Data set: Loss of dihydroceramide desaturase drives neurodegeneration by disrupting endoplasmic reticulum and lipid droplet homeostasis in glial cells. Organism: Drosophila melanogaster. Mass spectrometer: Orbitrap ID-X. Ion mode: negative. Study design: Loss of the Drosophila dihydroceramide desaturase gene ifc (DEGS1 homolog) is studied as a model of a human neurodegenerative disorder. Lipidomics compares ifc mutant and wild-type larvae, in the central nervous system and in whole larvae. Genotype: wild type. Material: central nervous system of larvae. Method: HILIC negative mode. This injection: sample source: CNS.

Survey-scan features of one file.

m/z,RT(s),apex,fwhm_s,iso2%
130.051,506,4.7e3,21,-
147.030,506,4.7e3,27,-
75.009,506,4.5e3,36,-
129.019,506,3.3e3,25,-
120.057,506,3.3e3,13,-
112.004,506,3.1e3,25,-
122.036,506,2.7e3,36,-
176.046,506,2.2e3,27,-
122.967,506,2.2e3,31,-
118.942,506,2.1e3,17,-
73.029,506,2.0e3,19,-
134.036,506,2.0e3,40,-
116.959,506,1.8e3,21,-
155.036,506,1.8e3,34,-
138.031,508,7.3e3,71,-
74.024,508,7.1e3,107,-
159.031,508,6.9e3,8,-
132.020,508,6.4e3,86,-
102.020,508,4.8e3,46,-
118.041,508,4.1e3,50,-
154.026,508,3.9e3,50,-
129.056,508,3.6e3,63,-
158.036,508,3.5e3,19,-
127.051,508,3.3e3,21,-
153.030,508,3.1e3,15,-
158.944,508,3.0e3,34,-
129.030,508,2.7e3,27,-
115.051,508,2.7e3,42,-
86.025,508,2.6e3,17,-
150.056,508,2.1e3,10,-
198.954,508,2.1e3,19,-
224.916,508,1.9e3,21,-
136.051,510,5.1e3,82,-
235.954,510,4.5e3,50,-
93.019,510,4.1e3,27,-
148.051,510,3.4e3,10,-
175.025,510,3.3e3,12,-
136.040,510,3.2e3,13,-
118.951,510,2.3e3,13,-
101.061,510,1.9e3,15,-
190.073,510,1.8e3,33,-
191.020,511,2.2e4,21,-
157.052,511,1.3e4,12,-
255.229,511,1.1e4,17,-
172.958,511,7.0e3,17,-
173.494,511,4.7e3,38,-
110.025,511,3.0e3,10,-
189.040,511,2.9e3,12,-
105.046,511,2.8e3,17,-
169.098,511,2.7e3,23,-
135.056,511,2.4e3,13,-
188.939,511,2.3e3,42,-
216.928,511,2.3e3,27,-
196.867,511,2.1e3,161,-
206.968,511,2.0e3,12,-
228.932,511,1.9e3,15,-
151.051,511,1.8e3,17,-
171.068,513,6.1e3,153,-
125.036,513,5.1e3,31,-
162.031,513,4.9e3,15,-
166.957,513,4.9e3,12,-
117.019,513,4.8e3,13,-
99.926,513,4.1e3,12,-
162.893,513,4.1e3,13,-
240.871,513,3.7e3,19,-
85.029,513,2.9e3,12,-
744.084,513,2.9e3,8,-
139.051,513,2.9e3,19,-
98.967,513,2.8e3,21,-
238.870,513,2.7e3,17,-
143.035,513,2.7e3,52,-
234.872,513,2.6e3,21,-
160.892,513,2.5e3,13,-
104.035,513,2.2e3,29,-
136.962,513,2.0e3,50,-
236.870,513,1.8e3,15,-
114.936,515,6.8e3,29,-
102.056,515,4.4e3,17,-
442.018,515,4.1e3,10,-
237.871,515,3.0e3,17,-
154.942,515,2.7e3,31,-
81.046,515,2.7e3,46,-
159.894,515,2.2e3,19,-
156.895,515,2.2e3,19,-
158.036,517,3.4e3,12,-
118.951,517,2.8e3,17,-
122.036,519,2.8e3,15,-
118.051,521,7.7e3,319,-
124.040,521,3.3e3,25,-
162.982,521,3.2e3,10,-
132.057,521,2.8e3,21,-
94.030,521,2.8e3,59,-
122.025,521,2.7e3,38,-
161.047,521,1.8e3,15,-
117.019,523,4.8e3,21,-
142.041,523,3.9e3,21,-
110.025,523,2.9e3,8,-
127.051,523,2.7e3,17,-
169.098,523,2.6e3,46,-
122.967,523,2.3e3,38,-
143.107,523,1.9e3,9,-
116.072,525,1.1e4,323,-
174.954,525,8.8e3,9,-
125.900,525,5.1e3,44,-
172.958,525,4.9e3,17,-
166.957,525,4.8e3,21,-
155.046,525,3.6e3,9,-
120.057,525,3.6e3,17,-
143.035,525,3.0e3,44,-
103.015,525,2.9e3,36,-
105.046,525,2.7e3,21,-
165.030,525,2.6e3,84,-
156.041,525,2.4e3,33,-
135.056,525,2.4e3,61,-
185.082,525,2.1e3,90,-
176.046,525,2.1e3,29,-
277.129,525,2.1e3,82,-
160.051,525,2.0e3,71,-
101.061,525,2.0e3,19,-
113.036,527,1.9e4,94,-
144.975,527,6.8e3,69,-
172.063,527,5.5e3,82,-
109.041,527,5.4e3,33,-
147.030,527,4.5e3,23,-
158.036,527,3.3e3,11,-
85.029,527,2.9e3,10,-
115.051,527,2.8e3,23,-
100.040,527,2.7e3,11,-
107.050,527,2.4e3,29,-
199.170,527,2.4e3,225,-
162.067,527,2.2e3,21,-
117.046,527,2.1e3,31,-
158.944,527,2.0e3,8,-
187.097,527,2.0e3,8,-
99.019,529,9.4e3,33,-
111.020,529,6.1e3,52,-
137.035,529,4.6e3,46,-
116.934,529,3.3e3,52,-
153.030,529,2.8e3,21,-
157.087,529,2.2e3,190,-
134.036,529,2.1e3,19,-
114.936,531,7.2e3,33,-
141.030,531,4.5e3,13,-
127.015,531,2.2e3,10,-
74.994,531,2.1e3,11,-
148.061,531,2.0e3,19,-
85.004,531,1.9e3,25,-
127.897,531,1.8e3,17,-
91.030,533,2.3e4,36,-
157.052,533,1.2e4,17,-
159.031,533,6.7e3,10,-
142.051,533,5.5e3,56,-
96.009,533,4.6e3,42,-
107.934,533,4.4e3,44,-
129.019,533,3.8e3,17,-
133.014,533,3.6e3,33,-
148.051,533,3.6e3,19,-
171.103,533,3.3e3,17,-
162.982,533,3.3e3,52,-
187.097,533,2.6e3,21,-
316.897,533,2.5e3,29,-
132.030,533,2.0e3,42,-
141.021,534,1.2e4,278,-
148.040,534,9.8e3,325,-
191.017,534,6.8e3,11,-
75.009,534,5.1e3,56,-
130.051,534,5.0e3,17,-
155.046,534,3.7e3,8,-
108.020,534,3.7e3,13,-
129.056,534,3.2e3,21,-
87.045,534,3.2e3,29,-
144.057,534,2.9e3,25,-
150.056,534,2.5e3,38,-
146.036,534,2.4e3,32,-
164.046,534,2.0e3,67,-
129.030,534,2.0e3,56,-
184.051,534,1.9e3,42,-
174.041,534,1.9e3,21,-
114.020,536,1.0e4,299,-
99.926,536,7.9e3,21,-
293.176,536,7.5e3,170,-
283.259,536,4.5e3,12,-
133.041,536,4.2e3,21,-
120.057,536,3.6e3,19,-
294.916,536,3.6e3,42,-
85.029,536,3.5e3,8,-
110.025,536,3.2e3,13,-
100.040,536,3.1e3,19,-
127.051,536,3.1e3,31,-
171.139,536,2.3e3,77,-
104.035,536,2.3e3,15,-
158.082,536,2.1e3,36,-
327.309,536,2.1e3,19,-
158.047,536,2.0e3,29,-
107.025,538,5.8e3,52,-
103.015,538,3.1e3,19,-
74.994,538,2.7e3,11,-
217.022,538,2.2e3,48,-
155.036,538,2.1e3,23,-
135.020,538,1.9e3,11,-
